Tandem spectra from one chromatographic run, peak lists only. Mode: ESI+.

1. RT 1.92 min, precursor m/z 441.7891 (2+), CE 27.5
81.071:15 84.081:12 102.092:99 123.117:69 159.066:11 184.134:18 184.170:19 202.108:39 216.124:100 220.935:9 234.178:24 284.186:24 284.684:44 285.183:13 334.728:84 335.230:26 357.148:10 391.745:20 441.789:34 485.287:23 585.376:32 699.408:11

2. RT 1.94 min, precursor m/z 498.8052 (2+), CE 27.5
81.071:9 89.060:8 96.965:8 123.117:44 133.086:8 159.066:9 164.921:27 184.134:11 202.108:34 216.124:100 226.953:7 284.186:13 284.684:34 285.182:8 291.194:19 294.879:14 298.202:10 362.866:7 391.744:36 392.246:7 485.287:17 699.406:15

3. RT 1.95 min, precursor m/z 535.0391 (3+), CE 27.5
117.091:5 124.081:12 124.583:4 131.071:6 133.086:100 134.089:6 146.094:9 155.099:7 168.107:8 175.097:5 176.123:4 177.113:45 199.126:8 221.139:15 243.153:5 265.165:6 283.175:4 306.853:5 327.202:4 658.035:4 1073.469:4 1269.545:4

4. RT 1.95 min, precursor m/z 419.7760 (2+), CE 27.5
66.361:19 81.071:19 84.082:22 89.060:17 95.086:17 123.117:65 135.117:37 140.144:29 171.126:31 191.180:23 195.123:33 202.108:60 202.217:19 212.165:30 216.124:83 219.175:68 312.715:100 313.217:31 341.245:27 419.776:34 485.287:16 541.349:34

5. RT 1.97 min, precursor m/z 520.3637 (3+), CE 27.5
117.092:13 123.117:6 124.081:6 131.070:5 133.086:100 135.231:3 146.094:7 155.099:3 161.117:4 175.097:5 177.113:33 203.128:4 216.123:15 221.139:13 248.883:3 258.171:3 260.150:4 283.176:7 306.696:4 316.870:5 413.757:13 1114.370:3

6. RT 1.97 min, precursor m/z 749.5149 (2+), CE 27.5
111.118:3 113.060:3 117.092:16 124.081:6 127.149:3 131.071:9 133.086:100 135.102:2 146.094:3 149.118:2 161.117:4 175.097:5 177.113:38 199.126:3 213.222:3 219.123:2 221.139:11 257.248:5 265.165:3 283.176:4 1106.011:2 1274.804:2

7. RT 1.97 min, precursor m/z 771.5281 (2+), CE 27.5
113.060:5 117.091:19 124.081:7 131.071:12 133.086:100 146.095:3 155.099:4 161.118:3 168.107:3 175.097:4 177.113:46 186.118:3 199.126:5 221.139:10 257.248:4 265.166:4 283.176:7 288.923:4 309.191:3 312.195:3 757.273:3 1432.410:3

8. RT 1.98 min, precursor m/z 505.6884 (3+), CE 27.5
117.092:11 124.081:7 131.071:4 133.086:100 135.117:11 146.094:5 155.099:6 164.921:7 168.107:5 177.113:43 199.126:7 203.129:4 216.924:6 221.138:11 239.149:5 265.165:5 283.176:6 294.879:5 327.201:4 352.839:9 386.182:4 442.769:4

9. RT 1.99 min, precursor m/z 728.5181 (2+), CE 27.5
105.070:3 107.086:14 109.102:4 117.092:8 121.102:13 131.071:5 133.086:100 134.090:3 135.117:64 149.118:4 149.133:6 155.099:3 175.097:4 177.113:31 178.116:2 191.180:24 195.123:5 221.139:6 239.149:9 283.176:10 327.201:7 371.228:4

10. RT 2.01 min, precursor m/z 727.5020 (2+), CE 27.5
102.068:7 111.117:3 113.060:4 117.091:15 124.081:6 131.071:7 133.086:100 135.102:2 146.094:4 149.118:5 155.099:6 161.118:3 169.196:2 175.097:5 177.112:29 199.126:5 221.139:8 257.248:4 259.170:3 265.165:2 283.176:3 327.202:3

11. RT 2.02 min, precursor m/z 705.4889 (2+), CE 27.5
102.068:6 111.117:4 113.060:4 117.092:14 121.123:3 124.081:7 131.071:9 133.086:100 149.118:6 155.099:4 169.196:3 175.097:4 177.113:35 199.126:3 203.128:2 219.102:3 221.139:9 257.249:5 265.165:3 283.176:5 327.201:3 371.164:5

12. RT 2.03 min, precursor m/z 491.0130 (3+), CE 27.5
102.068:14 117.092:8 124.081:10 131.071:6 133.086:100 146.094:5 155.100:7 164.921:48 168.107:6 175.097:5 177.113:51 199.126:10 203.128:4 221.139:17 257.164:4 257.248:6 283.176:8 294.879:5 337.275:4 357.148:5 371.163:64 983.288:4

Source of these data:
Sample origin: Homo sapiens
Instrument: Thermo Q Exactive Orbitrap
Preparation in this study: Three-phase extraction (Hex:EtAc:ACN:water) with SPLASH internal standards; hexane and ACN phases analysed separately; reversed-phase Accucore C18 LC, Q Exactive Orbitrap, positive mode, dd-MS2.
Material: adipose tissue
Clinical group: healthy
Extract: acetonitrile phase (polar lipids)
This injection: sample source: Abdominal WAT; chromatography: Reversed phase; Thermo Accucore C18 (150 x 2.1mm,2.6um)
Dataset: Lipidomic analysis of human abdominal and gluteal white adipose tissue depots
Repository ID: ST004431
